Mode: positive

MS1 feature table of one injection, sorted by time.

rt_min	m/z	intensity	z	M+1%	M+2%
15.48	518.465	1.7e1	-	-	-
15.48	154.993	1.3e1	-	-	-
15.48	967.550	1.1e1	-	-	-
15.48	154.963	1.0e1	-	-	-
15.49	602.560	3.7e1	-	-	-
15.49	586.542	2.6e1	-	-	-
15.49	137.968	1.9e1	-	-	-
15.49	124.967	1.4e1	-	-	-
15.50	534.500	4.3e1	-	-	-
15.50	165.992	4.3e1	-	-	-
15.50	644.614	4.1e1	-	-	-
15.50	638.674	2.3e1	-	-	-
15.50	555.573	2.2e1	-	-	-
15.50	484.485	2.1e1	-	-	-
15.50	690.702	2.0e1	-	-	-
15.50	625.653	2.0e1	-	-	-
15.50	649.653	1.8e1	-	-	-
15.50	422.343	1.5e1	-	-	-
15.51	526.526	3.4e1	-	-	-
15.51	553.554	3.1e1	-	-	-
15.51	498.498	2.6e1	-	-	-
15.51	513.520	1.8e1	-	-	-
15.51	112.963	1.6e1	-	-	-
15.51	504.457	1.2e1	-	-	-
15.52	580.579	5.2e1	-	-	-
15.52	564.543	5.1e1	-	-	-
15.52	536.512	4.7e1	-	-	-
15.52	608.617	4.6e1	-	-	-
15.52	650.659	4.1e1	1	58	-
15.52	471.325	3.4e1	-	-	-
15.52	413.277	3.2e1	-	-	-
15.52	549.517	2.4e1	-	-	-
15.52	140.963	2.3e1	-	-	-
15.52	556.577	2.0e1	-	-	-
15.52	384.295	1.6e1	-	-	-
15.52	185.989	1.6e1	-	-	-
15.52	617.578	1.5e1	-	-	-
15.52	167.983	1.2e1	-	-	-
15.52	391.298	1.0e1	-	-	-
15.52	712.674	9.3e0	-	-	-
15.53	546.501	2.7e1	-	-	-
15.53	577.555	2.4e1	-	-	-
15.53	658.630	2.4e1	-	-	-
15.53	595.604	2.2e1	-	-	-
15.53	645.615	1.9e1	-	-	-
15.53	927.223	1.7e1	-	-	-
15.53	665.689	1.6e1	-	-	-
15.53	559.508	1.4e1	-	-	-
15.53	355.282	1.4e1	-	-	-
15.53	170.100	1.0e1	-	-	-
15.53	606.601	4.8e1	-	-	-
15.53	624.637	3.5e1	-	-	-
15.53	512.516	3.0e1	-	-	-
15.53	494.469	2.9e1	-	-	-
15.53	541.574	2.6e1	-	-	-
15.53	621.608	2.5e1	-	-	-
15.53	623.644	2.4e1	-	-	-
15.53	672.642	2.1e1	-	-	-
15.53	569.584	1.9e1	-	-	-
15.53	626.578	1.8e1	-	-	-
15.53	156.989	1.7e1	-	-	-
15.53	544.481	1.6e1	-	-	-
15.53	663.657	1.6e1	-	-	-
15.53	627.600	1.3e1	-	-	-
15.53	399.305	1.2e1	-	-	-
15.54	565.551	3.4e1	-	-	-
15.54	158.964	2.3e1	-	-	-
15.54	573.519	1.7e1	-	-	-
15.54	470.461	1.6e1	-	-	-
15.54	186.155	1.5e1	-	-	-
15.54	700.669	1.5e1	-	-	-
15.54	661.470	1.0e1	-	-	-
15.54	507.463	1.0e1	-	-	-
15.55	662.664	3.5e1	-	-	-
15.55	482.476	2.2e1	-	-	-
15.55	163.991	2.0e1	-	-	-
15.55	572.523	1.9e1	-	-	-
15.55	224.993	1.6e1	-	-	-
15.56	540.551	4.1e1	-	-	-
15.56	284.909	3.0e1	-	-	-
15.56	313.267	2.9e1	-	-	-
15.56	245.875	2.4e1	-	-	-
15.56	690.690	2.4e1	-	-	-
15.56	666.683	2.2e1	-	-	-
15.56	103.956	2.1e1	-	-	-
15.56	286.907	1.9e1	-	-	-
15.56	619.609	1.8e1	-	-	-
15.56	304.899	1.4e1	-	-	-
15.57	606.594	4.8e1	-	-	-
15.57	562.526	4.6e1	-	-	-
15.57	506.472	2.6e1	-	-	-
15.57	533.500	1.3e1	-	-	-
15.57	659.648	1.0e1	-	-	-
15.57	226.955	1.0e1	-	-	-
15.58	568.584	3.2e1	-	-	-
15.58	532.481	2.1e1	-	-	-
15.58	485.499	1.1e1	-	-	-
15.58	113.518	1.1e1	-	-	-
15.59	596.613	3.7e1	-	-	-
15.59	537.525	3.1e1	-	-	-
15.59	688.684	2.1e1	-	-	-
15.59	530.480	1.8e1	-	-	-
15.59	510.502	4.4e1	-	-	-
15.59	567.571	3.5e1	-	-	-
15.59	611.634	3.0e1	-	-	-
15.59	539.537	3.0e1	-	-	-
15.59	609.609	2.7e1	-	-	-
15.59	457.320	2.1e1	-	-	-
15.59	647.642	1.9e1	-	-	-
15.59	597.626	1.7e1	-	-	-
15.59	419.305	1.1e1	-	-	-
15.60	554.571	5.1e1	1	45	-
15.60	567.562	2.8e1	-	-	-
15.60	658.637	2.5e1	-	-	-
15.60	644.600	2.5e1	-	-	-
15.60	635.636	2.5e1	-	-	-
15.60	514.537	1.8e1	-	-	-
15.60	703.687	1.2e1	-	-	-
15.60	499.511	1.1e1	-	-	-
15.61	576.550	5.2e1	-	-	-
15.61	243.888	5.0e1	-	-	-
15.61	522.497	4.4e1	-	-	-
15.61	563.538	3.1e1	-	-	-
15.61	558.500	1.5e1	-	-	-
15.61	136.029	1.2e1	-	-	-
15.61	109.517	1.0e1	-	-	-
15.62	522.505	4.6e1	-	-	-
15.62	622.620	4.4e1	-	-	-
15.62	624.648	3.4e1	-	-	-
15.62	581.576	2.7e1	-	-	-
15.62	672.656	2.6e1	-	-	-
15.62	494.811	2.0e1	-	-	-
15.62	100.960	1.7e1	-	-	-
15.62	157.084	1.1e1	-	-	-
15.62	257.136	1.0e1	-	-	-
15.63	660.641	4.3e1	-	-	-
15.63	665.678	2.4e1	-	-	-
15.63	515.352	2.3e1	-	-	-
15.63	273.176	2.0e1	-	-	-
15.63	561.522	1.8e1	-	-	-
15.63	455.285	1.6e1	-	-	-
15.63	667.689	1.3e1	-	-	-
15.63	178.994	1.0e1	-	-	-
15.64	142.989	4.1e1	-	-	-
15.64	574.534	3.6e1	-	-	-
15.64	593.590	2.8e1	-	-	-
15.64	603.564	2.2e1	-	-	-
15.64	639.665	2.0e1	-	-	-
15.64	125.973	1.9e1	-	-	-
15.64	167.990	1.7e1	-	-	-
15.64	712.669	1.2e1	-	-	-
15.64	524.520	5.2e1	-	-	-
15.64	540.545	4.8e1	-	-	-
15.64	338.344	4.5e1	-	-	-
15.64	632.612	3.9e1	-	-	-
15.64	617.586	2.5e1	-	-	-
15.64	599.428	2.0e1	-	-	-
15.64	714.693	1.5e1	-	-	-
15.64	516.457	1.2e1	-	-	-
15.65	664.668	3.8e1	-	-	-
15.65	508.490	3.0e1	-	-	-
15.65	284.911	2.4e1	-	-	-
15.65	607.608	2.4e1	-	-	-
15.65	625.651	1.4e1	-	-	-
15.65	393.299	1.3e1	-	-	-
15.66	595.593	2.6e1	-	-	-
15.66	605.579	2.6e1	-	-	-
15.66	676.686	2.6e1	-	-	-
15.66	542.556	2.2e1	-	-	-
15.66	666.670	2.2e1	-	-	-
15.66	690.678	2.1e1	-	-	-
15.66	457.296	1.8e1	-	-	-
15.66	480.464	1.4e1	-	-	-
15.66	601.546	1.3e1	-	-	-
15.66	456.456	1.1e1	-	-	-
15.67	186.985	4.2e1	1	22	-
15.67	223.991	3.7e1	-	-	-
15.67	642.594	2.6e1	-	-	-
15.67	484.482	2.1e1	-	-	-
15.67	631.593	1.9e1	-	-	-
15.67	182.189	1.1e1	-	-	-
15.67	142.960	1.1e1	-	-	-
15.68	145.956	3.7e1	-	-	-
15.68	646.630	3.3e1	-	-	-
15.68	614.571	2.9e1	-	-	-
15.68	105.955	1.1e1	-	-	-
15.68	185.993	1.0e1	-	-	-
15.69	577.554	3.1e1	-	-	-
15.69	591.574	2.7e1	-	-	-
15.69	494.474	2.4e1	-	-	-
15.69	684.648	2.4e1	-	-	-
15.69	597.620	2.2e1	-	-	-
15.69	651.657	2.0e1	-	-	-
15.69	545.467	1.2e1	-	-	-
15.69	531.281	9.7e0	-	-	-
15.69	580.587	5.0e1	-	-	-
15.69	588.547	4.4e1	-	-	-
15.69	652.681	2.7e1	-	-	-
15.69	117.963	1.5e1	-	-	-
15.69	730.708	1.4e1	-	-	-
15.69	533.492	1.4e1	-	-	-
15.69	504.448	1.4e1	-	-	-
15.70	548.511	4.6e1	-	-	-
15.70	660.655	4.1e1	-	-	-
15.70	674.671	2.9e1	-	-	-
15.70	215.128	1.6e1	-	-	-
15.70	182.192	1.3e1	-	-	-
15.71	186.982	5.1e1	-	-	-
15.71	621.623	2.7e1	-	-	-
15.71	561.518	2.0e1	-	-	-
15.71	500.514	1.7e1	-	-	-
15.72	549.521	2.1e1	-	-	-
15.72	226.959	1.4e1	-	-	-
15.73	636.637	4.8e1	-	-	-
15.73	617.427	3.5e1	-	-	-
15.73	565.559	3.3e1	-	-	-
15.73	556.568	2.9e1	-	-	-
15.73	625.641	2.4e1	-	-	-
15.73	509.506	1.8e1	-	-	-
15.73	718.721	1.4e1	-	-	-
15.73	188.978	1.2e1	-	-	-
15.73	497.495	1.1e1	-	-	-
15.74	608.616	5.1e1	-	-	-
15.74	644.607	3.1e1	-	-	-
15.74	623.638	3.1e1	-	-	-
15.74	496.484	2.6e1	-	-	-
15.74	678.679	2.2e1	-	-	-
15.74	468.451	1.8e1	-	-	-
15.74	495.463	1.4e1	-	-	-
15.75	634.621	4.7e1	-	-	-
15.75	536.522	4.7e1	-	-	-
15.75	526.535	3.9e1	-	-	-
15.75	529.371	3.8e1	-	-	-
15.75	661.644	2.4e1	-	-	-
15.75	572.526	2.1e1	-	-	-
15.75	690.691	2.0e1	-	-	-
15.75	393.299	1.2e1	-	-	-
15.75	471.335	2.3e1	-	-	-
15.75	183.961	1.3e1	-	-	-
15.76	574.531	3.7e1	-	-	-
15.76	579.563	3.6e1	-	-	-
15.76	581.576	3.5e1	-	-	-
15.76	534.508	3.3e1	-	-	-
15.76	273.168	2.1e1	-	-	-
15.76	229.146	1.9e1	-	-	-
15.76	716.698	1.6e1	-	-	-
15.77	616.580	4.6e1	-	-	-
15.77	140.965	3.2e1	-	-	-
15.77	600.541	2.8e1	-	-	-
15.77	498.504	2.5e1	-	-	-
15.77	527.536	1.9e1	-	-	-
15.77	706.706	1.9e1	-	-	-
15.77	492.465	1.6e1	-	-	-
15.78	651.674	2.4e1	-	-	-
15.78	506.478	2.1e1	-	-	-
15.78	111.973	1.7e1	-	-	-
15.79	510.497	3.5e1	-	-	-
15.79	588.556	3.4e1	-	-	-
15.79	572.512	3.0e1	-	-	-
15.79	927.236	2.1e1	-	-	-
15.79	507.274	2.0e1	-	-	-
15.79	163.992	1.8e1	-	-	-
15.80	636.646	4.3e1	-	-	-
15.80	413.269	3.5e1	-	-	-
15.80	605.588	2.5e1	-	-	-
15.80	645.617	2.3e1	-	-	-
15.80	656.621	2.1e1	-	-	-
15.80	584.615	1.8e1	-	-	-
15.80	136.024	1.3e1	-	-	-
15.80	582.596	4.9e1	-	-	-
15.80	560.515	3.8e1	-	-	-
15.80	535.505	2.3e1	-	-	-
15.80	441.302	2.1e1	-	-	-
15.80	102.128	2.0e1	-	-	-
15.80	649.661	1.9e1	-	-	-
15.80	183.969	1.3e1	-	-	-
15.80	157.090	9.4e0	-	-	-
15.81	596.605	4.2e1	-	-	-
15.81	186.977	3.8e1	-	-	-
15.81	534.497	3.3e1	-	-	-
15.81	624.645	3.2e1	-	-	-
15.81	591.574	3.0e1	-	-	-
15.81	494.474	2.5e1	-	-	-
15.81	647.634	2.2e1	-	-	-
15.81	480.385	2.1e1	-	-	-
15.81	617.596	2.0e1	-	-	-
15.81	654.621	1.9e1	-	-	-
15.81	702.703	1.8e1	-	-	-
15.81	928.247	1.4e1	-	-	-
15.81	102.088	1.4e1	-	-	-
15.81	109.520	1.0e1	-	-	-
15.82	540.545	5.1e1	-	-	-
15.82	634.629	5.0e1	1	55	-
15.82	686.657	2.7e1	-	-	-
15.82	301.140	1.5e1	-	-	-
15.82	712.678	1.2e1	-	-	-
15.82	622.446	9.2e0	-	-	-
15.83	632.617	4.3e1	-	-	-
15.83	223.988	4.0e1	-	-	-
15.83	510.504	3.8e1	-	-	-
15.83	652.666	2.6e1	-	-	-
15.83	569.582	2.6e1	-	-	-
15.83	611.633	2.2e1	-	-	-
15.83	670.627	1.9e1	-	-	-
15.83	544.479	1.6e1	-	-	-
15.83	470.474	1.5e1	-	-	-
15.83	703.666	1.4e1	-	-	-
15.83	716.721	1.3e1	-	-	-
15.83	530.474	1.2e1	-	-	-
15.84	546.504	3.6e1	1	53	-
15.84	165.995	2.4e1	-	-	-
15.84	649.642	2.4e1	-	-	-
15.84	354.198	2.3e1	-	-	-
15.84	115.970	1.9e1	-	-	-
15.84	687.672	1.9e1	-	-	-
15.84	157.083	1.4e1	-	-	-
15.84	170.102	1.1e1	-	-	-
15.85	393.221	2.8e1	-	-	-
15.85	603.570	2.5e1	-	-	-
15.85	215.128	2.3e1	-	-	-
15.85	103.958	1.9e1	-	-	-
15.85	617.416	1.5e1	-	-	-
15.86	529.368	4.6e1	1	35	-
15.86	610.618	4.6e1	-	-	-
15.86	581.583	3.5e1	-	-	-
15.86	605.578	2.9e1	-	-	-
15.86	663.660	2.6e1	-	-	-
15.86	586.530	2.6e1	-	-	-
15.86	680.707	2.0e1	-	-	-
15.86	499.505	1.3e1	-	-	-
15.86	575.417	1.1e1	-	-	-
15.86	603.405	1.0e1	-	-	-
15.86	650.656	4.6e1	-	-	-
15.86	562.526	4.1e1	-	-	-
15.86	553.552	3.7e1	-	-	-
15.86	625.633	2.5e1	-	-	-
15.86	571.498	2.2e1	-	-	-
15.86	541.553	2.1e1	-	-	-
15.86	158.966	2.0e1	-	-	-
15.86	497.488	1.7e1	-	-	-
15.86	241.887	1.7e1	-	-	-
15.86	629.571	1.6e1	-	-	-
15.86	587.540	1.4e1	-	-	-
15.87	574.532	4.1e1	-	-	-
15.87	243.890	3.4e1	-	-	-
15.87	621.618	3.0e1	-	-	-
15.87	577.539	2.4e1	-	-	-
15.87	661.639	2.2e1	-	-	-
15.87	615.583	1.9e1	-	-	-
15.87	124.090	1.3e1	-	-	-
15.87	599.638	1.1e1	-	-	-
15.88	636.637	5.2e1	-	-	-
15.88	560.520	3.6e1	-	-	-
15.88	563.539	3.1e1	-	-	-
15.88	383.272	2.4e1	-	-	-
15.88	523.507	2.0e1	-	-	-
15.89	526.528	3.8e1	-	-	-
15.89	556.578	2.9e1	-	-	-
15.89	338.344	2.8e1	-	-	-
15.89	546.496	2.7e1	-	-	-
15.89	525.522	2.3e1	-	-	-
15.89	645.621	2.1e1	-	-	-
15.89	680.691	1.9e1	-	-	-
15.89	558.501	1.8e1	-	-	-
15.89	504.449	1.5e1	-	-	-
15.89	716.708	1.3e1	-	-	-
15.89	689.699	1.2e1	-	-	-
15.90	676.683	4.5e1	-	-	-
15.90	616.587	4.4e1	-	-	-
15.90	486.347	1.9e1	-	-	-
15.90	700.681	1.9e1	-	-	-
15.90	484.491	1.9e1	-	-	-
15.90	170.096	1.2e1	-	-	-
15.91	660.644	4.1e1	-	-	-
15.91	528.553	2.6e1	-	-	-
15.91	523.499	1.9e1	-	-	-
15.91	617.429	1.6e1	-	-	-
15.91	500.521	1.5e1	-	-	-
15.91	301.155	1.2e1	-	-	-
15.91	576.546	4.7e1	-	-	-
15.91	628.587	2.5e1	-	-	-
15.91	113.966	2.5e1	-	-	-
15.91	427.303	2.4e1	-	-	-
15.91	572.521	2.3e1	-	-	-
15.91	395.217	2.1e1	-	-	-
15.91	706.716	1.6e1	-	-	-
15.91	464.403	1.4e1	-	-	-
15.91	355.281	1.3e1	-	-	-
15.91	183.976	1.3e1	-	-	-
15.92	534.505	4.0e1	-	-	-
15.92	584.593	2.7e1	-	-	-
15.92	656.620	2.4e1	-	-	-
15.92	182.191	2.1e1	-	-	-
15.92	471.245	1.6e1	-	-	-
15.92	720.737	1.3e1	-	-	-
15.93	609.613	3.6e1	-	-	-
15.93	690.686	2.6e1	-	-	-
15.93	597.612	2.5e1	-	-	-
15.93	492.451	1.6e1	-	-	-
15.94	624.640	4.9e1	-	-	-
